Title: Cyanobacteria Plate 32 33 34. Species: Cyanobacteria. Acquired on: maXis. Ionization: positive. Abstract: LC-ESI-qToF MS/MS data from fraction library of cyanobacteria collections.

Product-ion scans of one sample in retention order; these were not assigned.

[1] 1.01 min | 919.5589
<peaks>
448.2260[74]
452.2157[58]
475.2087[46]
476.2516[56]
477.2618[95]
491.2431[154]
492.2496[53]
503.2428[84]
505.2567[56]
506.2673[160]
507.2688[56]
518.2317[326]
519.2381[97]
519.2703[95]
521.2169[67]
534.2627[60]
535.2347[212]
536.2408[255]
537.2449[56]
549.2482[124]
550.2515[70]
563.2659[197]
564.2677[133]
578.2886[194]
579.2899[116]
591.2590[117]
592.2686[73]
604.2644[53]
605.2721[49]
609.2712[78]
622.2778[183]
623.2876[89]
651.2819[112]
652.2827[50]
719.3443[71]
919.5602[999]
</peaks>

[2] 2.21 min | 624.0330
<peaks>
248.9726[66]
268.9846[77]
274.9290[63]
291.9421[86]
311.9469[82]
329.9551[80]
331.9507[40]
333.9463[66]
351.9593[84]
352.9523[56]
393.9677[42]
413.9758[83]
415.9700[67]
475.9942[75]
477.9913[91]
540.0087[216]
541.0115[51]
558.0137[53]
622.0286[999]
624.0423[56]
</peaks>

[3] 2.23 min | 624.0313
<peaks>
207.0037[29]
269.9366[39]
290.9310[32]
313.9382[46]
329.9580[36]
331.9501[60]
349.9673[28]
393.9734[45]
394.9670[36]
413.9700[50]
415.9771[42]
455.9896[34]
475.9926[47]
477.9885[63]
540.0059[130]
541.0026[24]
558.0159[42]
622.0299[999]
624.0342[52]
</peaks>

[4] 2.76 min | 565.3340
<peaks>
138.0911[40]
155.1178[125]
165.1024[67]
183.1111[131]
194.1289[46]
195.1297[44]
196.1075[103]
220.1481[68]
222.1220[193]
223.0274[42]
223.1252[102]
223.1561[67]
229.1165[41]
238.1568[63]
240.1344[138]
248.1403[65]
249.1577[40]
254.1872[171]
280.1624[51]
280.2007[65]
284.1619[102]
300.1867[45]
326.2048[49]
337.1074[105]
365.2067[47]
376.2348[43]
537.3434[55]
547.3238[81]
548.3282[70]
551.2789[49]
563.3071[49]
565.3311[999]
</peaks>

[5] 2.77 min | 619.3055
<peaks>
267.9428[226]
305.1474[223]
307.1530[390]
321.1096[328]
321.1886[786]
322.1907[328]
331.9520[802]
373.9607[262]
393.9688[416]
398.1904[364]
407.1318[262]
413.9811[295]
455.9868[380]
475.9969[406]
477.9890[390]
540.0043[999]
558.0152[413]
581.2963[213]
599.3277[256]
619.3050[996]
</peaks>

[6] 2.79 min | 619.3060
<peaks>
183.1174[471]
229.1159[294]
289.9463[266]
307.1428[351]
308.1532[234]
321.1056[404]
321.1865[999]
329.9626[460]
331.1385[259]
331.9504[471]
393.9699[397]
398.1895[305]
399.1918[287]
404.2262[305]
413.9798[237]
415.9671[241]
416.2012[574]
420.1731[305]
455.9906[896]
477.9911[553]
520.0399[340]
540.0085[595]
558.0198[478]
598.3068[294]
599.3182[287]
602.3427[358]
616.3332[298]
619.3047[939]
</peaks>

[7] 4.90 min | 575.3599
<peaks>
254.0997[51]
291.1938[999]
292.1976[284]
293.1884[93]
307.1555[63]
309.2049[142]
325.1700[143]
343.1712[86]
575.3629[53]
</peaks>

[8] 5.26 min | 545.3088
<peaks>
127.1261[57]
138.0894[81]
155.1176[39]
163.0901[49]
164.0725[59]
167.1207[44]
182.0798[179]
183.0835[44]
183.1123[77]
191.1268[32]
209.0871[48]
209.1291[31]
209.1647[54]
221.1313[30]
223.1088[33]
225.0898[77]
235.1431[264]
252.1714[67]
278.1473[136]
279.1518[50]
280.1604[44]
292.1672[55]
318.2397[58]
335.2109[53]
363.2039[52]
434.2965[44]
462.2654[36]
499.2990[38]
545.3093[999]
</peaks>

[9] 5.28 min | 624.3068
<peaks>
289.9402[55]
309.9502[114]
393.9738[108]
415.9747[76]
455.9878[69]
475.9903[76]
477.9901[96]
541.0069[77]
558.0162[89]
567.2922[140]
568.2964[65]
622.0292[999]
624.3041[325]
</peaks>

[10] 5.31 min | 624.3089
<peaks>
227.9265[87]
250.9162[74]
289.9463[66]
291.9421[104]
318.2427[62]
393.9625[137]
455.9948[61]
475.9895[94]
477.9930[87]
540.0062[90]
558.0143[117]
567.2958[73]
622.0280[999]
624.3086[332]
</peaks>

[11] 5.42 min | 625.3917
<peaks>
413.9752[80]
455.9877[88]
477.9913[67]
540.0035[105]
605.4384[81]
622.0292[455]
622.4493[53]
623.0322[168]
623.3012[209]
623.4434[64]
625.3915[999]
</peaks>

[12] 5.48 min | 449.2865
<peaks>
373.1678[42]
449.2867[999]
</peaks>

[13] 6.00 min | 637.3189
<peaks>
320.2508[53]
337.1025[67]
637.3175[999]
</peaks>

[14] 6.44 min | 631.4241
<peaks>
207.1010[68]
208.1032[28]
319.2242[999]
320.2269[102]
335.1951[138]
337.1034[321]
337.2360[82]
338.1057[121]
353.1971[74]
371.2146[28]
628.4178[31]
631.4244[79]
</peaks>

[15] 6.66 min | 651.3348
<peaks>
320.2162[37]
337.1055[124]
338.1071[40]
651.3342[999]
</peaks>

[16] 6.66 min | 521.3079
<peaks>
155.0304[106]
409.1729[73]
521.3082[999]
</peaks>

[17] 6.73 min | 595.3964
<peaks>
254.1010[50]
305.2085[449]
306.2141[79]
319.2206[126]
593.3398[57]
593.3750[185]
595.3954[999]
</peaks>

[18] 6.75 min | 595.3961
<peaks>
305.2079[384]
306.2147[104]
593.3798[108]
595.3947[999]
</peaks>

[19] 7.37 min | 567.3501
<peaks>
337.1031[57]
441.2110[32]
567.3495[999]
</peaks>

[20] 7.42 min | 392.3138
<peaks>
133.0844[149]
149.0247[53]
150.0897[78]
151.0961[83]
178.1212[56]
179.1246[48]
192.1357[110]
195.1230[999]
196.1272[121]
215.1306[46]
220.1694[71]
221.1763[112]
222.1805[50]
236.1621[111]
237.1640[49]
250.1753[168]
262.1811[77]
290.2080[69]
374.3025[205]
377.3242[61]
392.3117[690]
</peaks>

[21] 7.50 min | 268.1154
<peaks>
95.0885[35]
101.0575[33]
109.1035[52]
117.0903[33]
131.1059[59]
137.1335[35]
172.0959[70]
173.0994[65]
173.1508[56]
186.1134[154]
187.1652[91]
193.1973[60]
211.2061[220]
212.2129[36]
229.2166[999]
230.2206[144]
247.2268[194]
248.2255[41]
268.1150[79]
</peaks>

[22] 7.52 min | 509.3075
<peaks>
95.0846[68]
493.3312[48]
507.3010[89]
509.3071[999]
</peaks>

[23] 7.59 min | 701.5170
<peaks>
317.1520[50]
335.2862[54]
352.3199[153]
374.3036[148]
375.3091[58]
701.5167[999]
</peaks>

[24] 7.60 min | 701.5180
<peaks>
352.3205[13]
374.3052[20]
699.4960[13]
701.5187[999]
</peaks>

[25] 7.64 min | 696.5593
<peaks>
111.0788[239]
115.1117[569]
131.0866[336]
143.0838[288]
145.1241[321]
149.0947[333]
155.1099[460]
163.1123[218]
185.1335[291]
193.1567[303]
195.1386[502]
199.1697[406]
201.1445[336]
219.1733[233]
221.1547[348]
221.1905[291]
223.1456[354]
225.1823[608]
226.1862[248]
251.2025[654]
277.2158[369]
279.1984[281]
313.2561[230]
333.2474[242]
337.2623[263]
357.2671[291]
359.2711[388]
421.3333[236]
423.3204[651]
455.3542[999]
456.3545[388]
487.3729[348]
519.4089[357]
551.4355[272]
647.5080[684]
648.5039[260]
</peaks>

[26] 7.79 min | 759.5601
<peaks>
115.1091[8]
131.0932[5]
137.0941[6]
374.3009[6]
514.3895[6]
578.4536[8]
757.4625[9]
758.0368[6]
759.5601[999]
</peaks>

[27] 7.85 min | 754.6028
<peaks>
111.0806[458]
115.1108[999]
123.0794[314]
128.0772[215]
137.0942[778]
163.1096[277]
169.1229[433]
171.1180[295]
173.0991[400]
185.1277[295]
195.1387[249]
201.1347[200]
225.1850[320]
243.1741[292]
257.2119[409]
273.2249[295]
315.2524[280]
335.2608[403]
338.1042[347]
385.2873[295]
391.2824[320]
481.3647[443]
482.3708[200]
513.3960[842]
545.4212[347]
546.4176[409]
577.4569[366]
705.5513[320]
</peaks>

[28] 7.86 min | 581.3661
<peaks>
455.2247[42]
509.3081[41]
581.3664[999]
</peaks>

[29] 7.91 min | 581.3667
<peaks>
172.0963[23]
256.2688[15]
299.1928[24]
337.1042[21]
455.2233[40]
456.2260[28]
495.2921[27]
509.3099[27]
579.3539[16]
581.3665[999]
</peaks>

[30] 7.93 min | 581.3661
<peaks>
282.2816[10]
287.1840[20]
299.1930[17]
301.1406[13]
302.1422[26]
304.2603[164]
455.2235[31]
495.2888[16]
509.3064[20]
581.3666[999]
</peaks>

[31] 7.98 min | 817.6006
<peaks>
115.1112[18]
159.1177[19]
801.4388[29]
817.5995[999]
</peaks>

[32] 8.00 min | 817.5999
<peaks>
115.1092[22]
137.1030[16]
226.1938[17]
451.3280[16]
572.4370[20]
817.6006[999]
</peaks>

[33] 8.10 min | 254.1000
<peaks>
123.1213[61]
153.1266[52]
172.0962[999]
173.0981[55]
219.2172[105]
254.1021[117]
</peaks>

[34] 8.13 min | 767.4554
<peaks>
304.2589[71]
453.2878[71]
483.2939[48]
483.3807[999]
484.3855[207]
485.3893[85]
695.3997[46]
767.4548[734]
</peaks>

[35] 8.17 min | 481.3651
<peaks>
481.3644[999]
481.4456[48]
</peaks>

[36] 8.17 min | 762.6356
<peaks>
301.1444[55]
304.2646[110]
305.1407[54]
481.3655[999]
482.3665[260]
483.3829[97]
759.5630[219]
760.5563[151]
</peaks>

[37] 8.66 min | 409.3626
<peaks>
143.0803[68]
157.1003[72]
223.1471[69]
251.0459[200]
252.0508[49]
306.2792[69]
387.2012[62]
390.3333[55]
391.3366[153]
392.3407[111]
409.3657[999]
</peaks>

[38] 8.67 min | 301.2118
<peaks>
137.1374[35]
140.1170[35]
163.1340[52]
202.1899[39]
239.2399[46]
240.2404[100]
257.2474[123]
258.2505[579]
259.2514[153]
276.2607[51]
278.2661[34]
299.1902[37]
301.2109[999]
</peaks>

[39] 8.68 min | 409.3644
<peaks>
157.1013[134]
169.1025[57]
181.0988[64]
183.1149[44]
195.1141[95]
209.1310[50]
223.1460[108]
251.0458[111]
251.1788[37]
306.2756[76]
391.3334[432]
392.3390[79]
409.3657[999]
</peaks>

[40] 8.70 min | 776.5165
<peaks>
129.0528[339]
183.1024[183]
201.1124[391]
222.1209[269]
317.1426[452]
321.1955[203]
337.2241[197]
347.2083[180]
365.2148[250]
365.3143[253]
411.2307[386]
415.2382[316]
482.3682[241]
687.4288[239]
759.4883[228]
776.5242[999]
</peaks>
